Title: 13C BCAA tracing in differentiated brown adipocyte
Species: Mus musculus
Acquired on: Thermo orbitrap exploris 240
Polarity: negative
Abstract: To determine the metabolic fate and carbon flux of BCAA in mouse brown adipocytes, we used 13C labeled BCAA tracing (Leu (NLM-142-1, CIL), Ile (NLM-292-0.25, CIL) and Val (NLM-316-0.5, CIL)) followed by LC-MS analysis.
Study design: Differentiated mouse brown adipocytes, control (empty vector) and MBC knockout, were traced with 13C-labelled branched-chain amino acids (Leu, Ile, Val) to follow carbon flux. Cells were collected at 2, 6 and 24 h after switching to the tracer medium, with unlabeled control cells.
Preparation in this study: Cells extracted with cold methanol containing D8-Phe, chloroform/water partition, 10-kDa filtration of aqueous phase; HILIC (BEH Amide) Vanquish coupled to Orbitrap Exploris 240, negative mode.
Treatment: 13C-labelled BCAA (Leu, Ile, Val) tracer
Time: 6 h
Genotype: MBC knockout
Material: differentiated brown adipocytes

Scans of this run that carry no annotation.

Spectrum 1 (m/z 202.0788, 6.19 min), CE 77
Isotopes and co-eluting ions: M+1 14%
strong (>30%): 59.0138 61.9883
medium (5-30%): 60.0173 88.9149 113.9062 121.0887 166.8025

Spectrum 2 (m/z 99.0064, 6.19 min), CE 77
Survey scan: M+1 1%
strong (>30%): 59.0138

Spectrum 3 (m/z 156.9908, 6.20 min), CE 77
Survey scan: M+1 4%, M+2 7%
strong (>30%): 59.0138

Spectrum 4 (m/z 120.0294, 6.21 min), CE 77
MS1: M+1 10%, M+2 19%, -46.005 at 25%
strong (>30%): 75.0362 76.0396
medium (5-30%): 57.0257 58.0291 61.9884 64.9776 120.0298
weak (<5%): 65.9312 67.0222 92.0360

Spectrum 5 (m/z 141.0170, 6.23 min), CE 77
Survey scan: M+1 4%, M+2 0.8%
strong (>30%): 59.0139

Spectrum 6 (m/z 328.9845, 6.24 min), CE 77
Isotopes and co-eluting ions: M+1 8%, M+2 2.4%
strong (>30%): 59.0138 141.0170 246.9813
weak (<5%): 164.9783 182.9888

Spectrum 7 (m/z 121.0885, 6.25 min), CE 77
strong (>30%): 121.0886
weak (<5%): 70.9470 76.0395 89.9571

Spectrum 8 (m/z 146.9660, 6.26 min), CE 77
strong (>30%): 61.9884
weak (<5%): 45.9935

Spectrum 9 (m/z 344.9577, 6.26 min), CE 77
strong (>30%): 59.0138 141.0170
medium (5-30%): 246.9812
weak (<5%): 99.0064 164.9783

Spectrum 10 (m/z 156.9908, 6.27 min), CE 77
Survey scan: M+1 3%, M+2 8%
strong (>30%): 59.0138
medium (5-30%): 112.9225

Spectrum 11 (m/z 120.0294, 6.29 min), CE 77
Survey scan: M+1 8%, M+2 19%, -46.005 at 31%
strong (>30%): 61.9884 75.0362 76.0396
medium (5-30%): 46.9612 57.0256 58.0291 78.9016 79.9574 100.9823 120.0296

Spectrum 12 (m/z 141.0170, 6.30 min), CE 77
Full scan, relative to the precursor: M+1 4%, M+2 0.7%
strong (>30%): 59.0138

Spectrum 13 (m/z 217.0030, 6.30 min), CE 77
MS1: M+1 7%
strong (>30%): 59.0138
medium (5-30%): 174.9924 217.0031

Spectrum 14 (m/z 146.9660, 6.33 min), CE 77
strong (>30%): 61.9884
weak (<5%): 45.9934

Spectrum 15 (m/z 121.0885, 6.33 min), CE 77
strong (>30%): 121.0885
weak (<5%): 76.0396 81.9536

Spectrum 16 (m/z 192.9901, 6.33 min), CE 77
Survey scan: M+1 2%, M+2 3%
strong (>30%): 61.9884
medium (5-30%): 63.9625 148.9401

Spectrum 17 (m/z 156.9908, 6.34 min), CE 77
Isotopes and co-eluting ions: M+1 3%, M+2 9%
strong (>30%): 59.0138
medium (5-30%): 112.9226

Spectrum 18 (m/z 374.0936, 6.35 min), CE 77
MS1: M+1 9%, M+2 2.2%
strong (>30%): 61.9883

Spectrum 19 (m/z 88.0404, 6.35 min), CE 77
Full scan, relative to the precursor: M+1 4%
strong (>30%): 88.0404

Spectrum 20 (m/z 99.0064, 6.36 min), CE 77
strong (>30%): 59.0138
medium (5-30%): 71.0139

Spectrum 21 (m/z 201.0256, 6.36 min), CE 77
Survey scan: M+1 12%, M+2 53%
strong (>30%): 59.0138
medium (5-30%): 201.0254
weak (<5%): 157.0359

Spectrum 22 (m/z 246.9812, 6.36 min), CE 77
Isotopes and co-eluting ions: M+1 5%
strong (>30%): 59.0138 141.0169
medium (5-30%): 78.9590 80.9632 155.0002 173.0103
weak (<5%): 152.9962

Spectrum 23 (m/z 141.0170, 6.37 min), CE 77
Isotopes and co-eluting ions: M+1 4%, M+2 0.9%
strong (>30%): 59.0138

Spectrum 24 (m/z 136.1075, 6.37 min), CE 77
strong (>30%): 136.1076
medium (5-30%): 66.0098 108.0456
weak (<5%): 43.9569 46.0016 49.0602 57.0239 79.9574 80.9652 93.0207 94.9806 109.9420 131.8593 132.8867

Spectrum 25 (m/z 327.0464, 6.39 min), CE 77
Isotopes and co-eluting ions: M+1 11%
strong (>30%): 78.9591 152.9958 245.0432
medium (5-30%): 61.9884 171.0063 188.9395

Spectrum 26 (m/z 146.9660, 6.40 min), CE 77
strong (>30%): 61.9884

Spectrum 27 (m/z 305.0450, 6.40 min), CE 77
strong (>30%): 59.0139 141.0170
weak (<5%): 225.0518

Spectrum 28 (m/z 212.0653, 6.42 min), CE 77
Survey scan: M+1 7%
strong (>30%): 88.0404
medium (5-30%): 130.0623

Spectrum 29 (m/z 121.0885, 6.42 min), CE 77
strong (>30%): 121.0886
medium (5-30%): 40.0193
weak (<5%): 59.0139 61.0188 78.9669

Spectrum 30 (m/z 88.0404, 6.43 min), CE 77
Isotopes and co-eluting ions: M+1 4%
strong (>30%): 88.0405
weak (<5%): 43.0189

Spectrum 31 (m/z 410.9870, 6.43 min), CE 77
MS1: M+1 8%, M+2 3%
strong (>30%): 59.0139 141.0171 246.9814
medium (5-30%): 164.9782

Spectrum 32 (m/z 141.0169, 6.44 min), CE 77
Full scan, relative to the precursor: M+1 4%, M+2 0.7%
strong (>30%): 59.0139

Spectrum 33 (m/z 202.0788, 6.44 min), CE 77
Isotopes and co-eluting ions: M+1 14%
strong (>30%): 121.0886
medium (5-30%): 59.0138 61.9884 121.0296
weak (<5%): 90.0291 114.0918 119.9489 136.9936

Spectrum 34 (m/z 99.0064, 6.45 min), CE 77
strong (>30%): 59.0139

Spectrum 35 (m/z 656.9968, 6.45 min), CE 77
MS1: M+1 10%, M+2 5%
strong (>30%): 141.0170 246.9813 328.9845
medium (5-30%): 270.9426 352.9451 410.9872 434.9484
weak (<5%): 164.9781 516.9517

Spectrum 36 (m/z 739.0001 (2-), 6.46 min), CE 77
strong (>30%): 246.9813 328.9844 410.9869
medium (5-30%): 352.9450 434.9483 598.9548
weak (<5%): 270.9426 516.9516 680.9575

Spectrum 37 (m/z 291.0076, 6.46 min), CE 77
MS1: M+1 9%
strong (>30%): 59.0139 127.0014 141.0171

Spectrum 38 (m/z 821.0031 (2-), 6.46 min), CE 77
strong (>30%): 246.9813 328.9844 410.9869
medium (5-30%): 352.9450 434.9483
weak (<5%): 492.9900 598.9545 680.9575

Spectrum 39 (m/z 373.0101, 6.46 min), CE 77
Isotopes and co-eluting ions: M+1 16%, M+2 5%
strong (>30%): 59.0139 127.0014 141.0170

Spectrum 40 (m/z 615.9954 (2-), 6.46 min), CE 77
strong (>30%): 141.0170 246.9813 270.9425 352.9449 434.9482 516.9514 598.9550
medium (5-30%): 142.0204 188.9394 204.9706 247.9850 286.9741 328.9843 329.9879 353.9483 680.9592
weak (<5%): 271.9456 287.9772 410.9861 435.9513 517.9561 599.9580

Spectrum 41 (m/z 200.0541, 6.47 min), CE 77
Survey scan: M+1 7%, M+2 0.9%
strong (>30%): 118.0511
medium (5-30%): 72.0092 74.0248

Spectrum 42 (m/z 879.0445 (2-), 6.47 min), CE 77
strong (>30%): 223.0201 305.0231 387.0257
weak (<5%): 469.0288

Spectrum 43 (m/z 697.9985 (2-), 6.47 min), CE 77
strong (>30%): 246.9814 270.9425 352.9449 434.9482 516.9512 598.9548
medium (5-30%): 188.9389 204.9708 247.9848 286.9734 328.9845 329.9876 353.9477 368.9768 369.9805 376.9058 410.9864 411.9910 458.9096 599.9579 680.9576 762.9598

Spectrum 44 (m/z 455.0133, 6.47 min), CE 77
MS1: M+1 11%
strong (>30%): 59.0139 127.0014 141.0170
medium (5-30%): 209.0045
weak (<5%): 223.0206

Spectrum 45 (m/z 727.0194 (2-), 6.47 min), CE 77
strong (>30%): 246.9813 328.9845 410.9870
medium (5-30%): 200.0541 223.0200 247.9847 270.9427 305.0247 352.9446 434.9484 492.9911 506.8339 516.9532 574.9961 598.9557 680.9631
weak (<5%): 279.9690 329.9886 335.9666 411.9907 421.7704 761.9712

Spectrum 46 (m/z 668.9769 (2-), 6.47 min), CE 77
strong (>30%): 141.0171 376.9062 458.9094 540.9125 622.9158 704.9191
medium (5-30%): 188.9395 200.0542 246.9813 259.0912 294.9037 377.9105 400.8676 623.9179 786.9203
weak (<5%): 270.9426 352.9456 459.9136 541.9160 705.9230 759.9232

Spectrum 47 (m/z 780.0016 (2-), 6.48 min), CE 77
strong (>30%): 204.9707 246.9812 247.9846 270.9425 286.9739 328.9846 329.9880 352.9449 434.9480 516.9506 598.9550 680.9567
medium (5-30%): 188.9397 200.0540 368.9767 369.9805 376.9068 410.9872 411.9896 458.9100 704.9221 762.9641

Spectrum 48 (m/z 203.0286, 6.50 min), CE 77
strong (>30%): 61.9884
medium (5-30%): 118.0510 121.0885
weak (<5%): 59.0140

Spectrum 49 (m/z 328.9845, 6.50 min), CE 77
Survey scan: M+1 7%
strong (>30%): 59.0139 141.0171 246.9814
medium (5-30%): 164.9782

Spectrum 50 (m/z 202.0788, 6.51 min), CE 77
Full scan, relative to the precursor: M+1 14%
strong (>30%): 61.9884
medium (5-30%): 118.0511 121.0887
weak (<5%): 59.0139 72.0093

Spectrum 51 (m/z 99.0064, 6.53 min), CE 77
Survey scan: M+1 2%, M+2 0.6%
strong (>30%): 59.0139

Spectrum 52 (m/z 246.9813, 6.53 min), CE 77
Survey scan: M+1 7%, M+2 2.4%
strong (>30%): 59.0139 141.0170

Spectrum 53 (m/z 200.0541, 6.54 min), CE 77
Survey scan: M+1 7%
strong (>30%): 118.0511
medium (5-30%): 72.0091 74.0248
weak (<5%): 59.0139

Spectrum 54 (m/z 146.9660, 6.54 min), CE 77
strong (>30%): 61.9883
weak (<5%): 45.9934

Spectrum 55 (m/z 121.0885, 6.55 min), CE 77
strong (>30%): 121.0886
weak (<5%): 40.0193 93.0347 112.8591

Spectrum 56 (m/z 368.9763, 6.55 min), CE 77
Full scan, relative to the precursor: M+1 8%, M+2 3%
strong (>30%): 59.0138 204.9706
medium (5-30%): 99.0064 141.0169 188.9391 246.9808 286.9743

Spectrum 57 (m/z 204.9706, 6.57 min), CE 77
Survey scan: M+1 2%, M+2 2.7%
strong (>30%): 59.0138
medium (5-30%): 99.0064
weak (<5%): 204.9707

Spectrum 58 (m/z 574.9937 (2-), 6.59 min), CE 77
strong (>30%): 141.0170 246.9813 328.9844

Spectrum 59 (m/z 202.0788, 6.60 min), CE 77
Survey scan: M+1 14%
strong (>30%): 61.9883
medium (5-30%): 118.0510
weak (<5%): 59.0139 72.0091

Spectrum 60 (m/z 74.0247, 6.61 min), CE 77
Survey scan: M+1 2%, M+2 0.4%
strong (>30%): 74.0247

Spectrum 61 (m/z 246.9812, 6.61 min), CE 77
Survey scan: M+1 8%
strong (>30%): 59.0138 141.0170

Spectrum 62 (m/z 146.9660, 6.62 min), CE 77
strong (>30%): 61.9884

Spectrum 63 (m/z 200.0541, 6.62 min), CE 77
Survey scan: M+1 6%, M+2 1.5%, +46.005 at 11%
strong (>30%): 118.0510
medium (5-30%): 59.0139 72.0091 74.0248
